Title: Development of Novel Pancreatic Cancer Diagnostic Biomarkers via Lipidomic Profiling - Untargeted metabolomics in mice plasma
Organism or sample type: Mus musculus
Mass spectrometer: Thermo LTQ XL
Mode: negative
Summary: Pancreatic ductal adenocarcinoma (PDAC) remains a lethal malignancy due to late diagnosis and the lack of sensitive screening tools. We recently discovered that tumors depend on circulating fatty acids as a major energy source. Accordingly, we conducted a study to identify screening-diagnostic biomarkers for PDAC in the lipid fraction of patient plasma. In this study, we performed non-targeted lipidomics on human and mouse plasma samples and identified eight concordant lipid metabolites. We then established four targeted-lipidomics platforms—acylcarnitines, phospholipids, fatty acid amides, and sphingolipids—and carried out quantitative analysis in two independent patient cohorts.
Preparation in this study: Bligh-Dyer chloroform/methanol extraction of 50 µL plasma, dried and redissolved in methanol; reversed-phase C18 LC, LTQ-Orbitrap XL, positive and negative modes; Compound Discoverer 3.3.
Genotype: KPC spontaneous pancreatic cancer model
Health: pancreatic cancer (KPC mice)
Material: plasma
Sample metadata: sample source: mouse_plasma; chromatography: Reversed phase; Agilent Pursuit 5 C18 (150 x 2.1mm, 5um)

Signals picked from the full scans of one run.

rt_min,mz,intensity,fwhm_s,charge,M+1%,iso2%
0.20,173.0,3.2e4,17,-,-,-
0.68,173.0,2.9e4,20,-,-,-
0.96,219.0,2.8e4,11,-,-,-
1.00,173.0,3.5e4,8,-,-,-
1.03,160.8,8.4e5,4,-,-,-
1.03,162.8,8.3e5,4,-,-,-
1.03,164.8,2.9e5,5,-,-,-
1.03,154.9,1.4e5,4,-,-,-
1.07,215.0,2.1e6,7,-,-,-
1.07,217.0,6.6e5,8,-,-,-
1.07,268.8,4.2e5,5,-,-,-
1.07,124.0,4.1e5,10,-,-,-
1.07,152.9,2.6e5,3,-,-,-
1.07,150.9,2.6e5,4,-,-,-
1.07,270.8,2.6e5,4,-,-,-
1.07,266.8,2.4e5,3,-,-,-
1.09,269.1,3.2e5,10,-,-,-
1.09,92.9,2.6e5,10,-,-,-
1.10,179.1,5.4e5,12,-,-,-
1.11,276.8,1.9e5,4,-,-,-
1.12,249.1,6.8e5,5,-,-,-
1.12,286.9,2.6e5,14,-,-,-
1.12,278.8,2.4e5,4,-,-,-
1.12,288.9,2.3e5,6,-,-,-
1.12,218.9,2.0e5,4,-,-,-
1.12,220.9,1.9e5,5,-,-,-
1.12,201.0,1.7e5,3,-,-,-
1.16,113.0,1.8e5,5,-,-,-
1.17,101.0,1.8e5,9,-,-,-
1.17,225.1,1.9e5,11,-,-,-
1.17,119.0,1.6e5,4,-,-,-
1.24,89.0,2.0e5,11,-,-,-
1.25,113.0,1.6e6,9,-,-,-
1.25,103.0,9.0e5,15,-,-,-
1.25,238.9,5.3e5,11,-,-,-
1.25,306.9,3.7e5,10,-,-,-
1.25,181.0,3.4e5,9,-,-,-
1.25,105.0,3.1e5,15,-,-,-
1.25,296.9,3.0e5,13,-,-,-
1.25,170.9,2.2e5,12,-,-,-
1.25,240.9,1.7e5,4,-,-,-
1.26,316.9,2.7e5,6,-,-,-
1.27,157.0,1.1e6,10,-,-,-
1.27,201.0,2.6e5,9,-,-,-
1.29,228.9,2.9e5,14,-,-,-
1.29,298.9,1.8e5,9,-,-,-
1.30,147.0,5.4e5,15,-,-,-
1.30,149.0,1.9e5,4,-,-,-
1.30,230.9,1.9e5,12,-,-,-
1.32,420.2,4.3e5,4,-,-,-
1.32,374.2,2.4e5,2,-,-,-
1.32,288.9,2.2e5,4,-,-,-
1.32,218.9,2.0e5,3,-,-,-
1.33,410.2,3.8e5,5,-,-,-
1.33,278.8,2.6e5,4,-,-,-
1.33,276.9,2.1e5,5,-,-,-
1.34,187.0,1.0e6,2,-,-,-
1.34,92.9,2.5e5,14,-,-,-
1.35,249.1,2.1e6,3,-,-,-
1.35,114.1,1.8e6,3,-,-,-
1.35,94.9,5.0e5,13,-,-,-
1.35,208.8,1.7e5,6,-,-,-
1.36,268.8,4.9e5,8,-,-,-
1.36,270.8,3.2e5,8,-,-,-
1.36,266.8,3.2e5,8,-,-,-
1.36,150.9,2.8e5,14,-,-,-
1.36,152.9,2.8e5,14,-,-,-
1.36,210.8,2.2e5,10,-,-,-
1.36,172.0,2.0e5,2,-,-,-
1.37,223.1,1.2e5,3,-,-,-
1.39,160.8,1.3e6,49,-,-,-
1.39,162.8,1.2e6,49,-,-,-
1.39,164.8,4.0e5,49,-,-,-
1.44,283.1,2.3e5,5,-,-,-
1.47,251.1,6.6e5,6,-,-,-
1.47,217.1,4.2e5,6,-,-,-
1.47,338.1,2.8e5,6,-,-,-
1.47,173.1,2.5e5,6,-,-,-
1.47,116.1,2.2e5,6,-,-,-
1.47,203.1,1.3e5,3,-,-,-
1.57,265.1,1.3e6,8,1,12,-
1.57,231.1,6.5e5,8,-,-,-
1.58,130.1,5.3e5,8,-,-,-
1.58,188.0,1.7e5,6,-,-,-
1.58,323.1,1.4e5,5,-,-,-
1.59,187.1,4.0e5,8,-,-,-
1.59,164.1,3.3e5,8,-,-,-
1.59,221.1,1.5e5,7,-,-,-
1.59,117.0,9.7e4,3,-,-,-
1.60,299.1,4.5e5,8,-,-,-
1.74,374.2,5.1e5,9,1,20,-
1.75,410.2,1.6e6,9,1,22,-
1.75,420.2,8.7e5,9,1,25,-
1.75,412.2,4.9e5,9,1,20,-
1.75,156.9,1.0e5,31,-,-,-
1.76,210.8,7.4e4,17,-,-,-
1.80,154.9,1.6e5,35,-,-,-
1.81,158.9,6.6e4,21,-,-,-
1.90,173.0,4.0e4,5,-,-,-
1.93,158.9,7.4e4,11,-,-,-
1.99,197.8,8.0e4,38,-,-,-
2.04,293.2,3.1e5,10,1,18,-
2.04,195.8,5.7e4,15,-,-,-
2.05,191.1,1.1e5,9,-,-,-
2.05,236.1,5.3e4,3,-,-,-
2.20,390.2,3.3e5,7,1,22,-
2.20,235.9,1.2e5,31,-,-,-
2.20,426.2,7.9e4,5,-,-,-
2.20,159.0,7.6e4,53,-,-,-
2.22,235.2,4.9e4,4,-,-,-
2.28,166.9,4.8e4,36,-,-,-
2.29,233.9,1.9e5,31,-,-,-
2.42,219.8,2.6e5,28,-,-,-
2.42,221.8,1.7e5,29,-,-,-
2.42,164.9,1.4e5,81,-,-,-
2.54,208.1,3.7e4,3,-,-,-
2.55,132.9,3.5e4,9,-,-,-
2.63,297.2,2.6e5,24,1,18,-
2.63,103.0,1.4e5,58,-,-,-
2.63,265.1,9.9e4,25,-,-,-
2.63,105.0,4.8e4,43,-,-,-
2.66,233.1,1.9e5,5,1,18,-
2.79,406.2,6.1e4,5,-,-,-
2.79,250.2,4.2e4,3,-,-,-
2.79,173.0,3.4e4,17,-,-,-
2.79,189.0,3.4e4,13,-,-,-
2.84,239.2,6.0e4,6,-,-,-
2.90,311.2,1.1e6,16,1,16,4
2.90,379.2,7.3e4,15,-,-,-
2.90,369.1,5.4e4,13,-,-,-
2.90,173.0,3.3e4,4,-,-,-
2.96,249.0,4.4e4,20,-,-,-
2.98,175.0,1.9e5,83,-,-,-
2.98,169.0,1.7e5,124,-,-,-
2.98,181.0,5.3e4,27,-,-,-
2.98,238.9,4.6e4,27,-,-,-
2.98,242.9,4.2e4,25,-,-,-
2.99,215.0,5.7e4,51,-,-,-
3.07,377.2,2.0e5,6,-,-,-
3.07,242.2,1.8e5,5,-,-,-
3.07,198.1,1.3e5,5,-,-,-
3.13,391.3,8.8e6,6,1,26,3
3.13,427.3,8.2e5,6,1,26,-
3.13,459.3,4.0e5,6,-,-,-
3.13,449.3,3.7e5,6,-,-,-
3.13,214.2,3.2e5,6,-,-,-
3.13,240.2,2.8e5,6,-,-,-
3.13,429.3,2.7e5,6,-,-,-
3.13,293.2,1.8e5,8,-,-,-
3.13,451.2,1.2e5,4,-,-,-
3.14,325.2,1.8e6,12,1,17,-
3.19,164.9,6.2e4,9,-,-,-
3.22,103.0,1.0e5,30,-,-,-
3.22,241.2,7.6e4,4,-,-,-
3.23,250.1,4.2e5,6,1,15,-
3.30,339.2,1.9e6,10,1,20,4
3.30,407.2,1.3e5,10,-,-,-
3.30,397.2,5.2e4,4,-,-,-
3.36,277.2,1.6e5,6,-,-,-
3.36,313.1,8.7e4,5,-,-,-
3.36,323.2,8.3e4,3,-,-,-
3.36,243.2,5.2e4,4,-,-,-
3.37,391.2,1.1e5,4,-,-,-
3.37,256.2,9.2e4,5,-,-,-
3.37,212.2,6.1e4,3,-,-,-
3.40,417.2,1.1e5,9,-,-,-
3.40,319.2,6.2e4,2,-,-,-
3.43,635.3,7.3e4,6,-,-,-
3.43,164.9,4.1e4,6,-,-,-
3.44,321.2,9.6e5,8,1,18,-
3.45,611.3,7.1e4,7,-,-,-
3.46,489.3,7.0e4,10,-,-,-
3.49,249.0,6.9e4,29,-,-,-
3.51,113.0,3.0e5,67,-,-,-
3.51,485.3,1.3e5,8,-,-,-
3.51,181.0,6.4e4,29,-,-,-
3.55,512.3,8.6e4,4,-,-,-
3.56,473.3,4.1e5,5,1,28,-
3.56,586.3,6.1e4,3,-,-,-
3.60,587.3,9.1e4,4,-,-,-
3.60,562.3,8.9e4,4,-,-,-
3.64,257.2,7.1e4,26,-,-,-
3.66,157.0,4.4e4,3,-,-,-
3.69,538.3,2.2e5,5,1,29,-
3.69,378.2,6.4e4,3,-,-,-
3.70,613.3,9.2e4,3,-,-,-
3.73,327.2,1.2e5,4,-,-,-
3.74,303.2,1.6e5,5,-,-,-
3.74,501.3,1.1e5,3,-,-,-
3.74,566.3,8.2e4,3,-,-,-
3.75,279.2,2.1e5,6,-,-,-
3.75,554.3,1.1e5,5,-,-,-
3.75,504.3,1.1e5,4,-,-,-
3.76,476.3,4.2e5,5,1,21,-
3.77,249.1,1.1e5,4,-,-,-
3.79,612.3,3.8e5,5,1,34,-
3.82,588.3,9.5e5,5,1,32,-
3.83,524.3,2.8e5,4,1,27,-
3.85,500.3,4.8e5,4,1,27,-
3.85,215.0,8.5e4,52,-,-,-
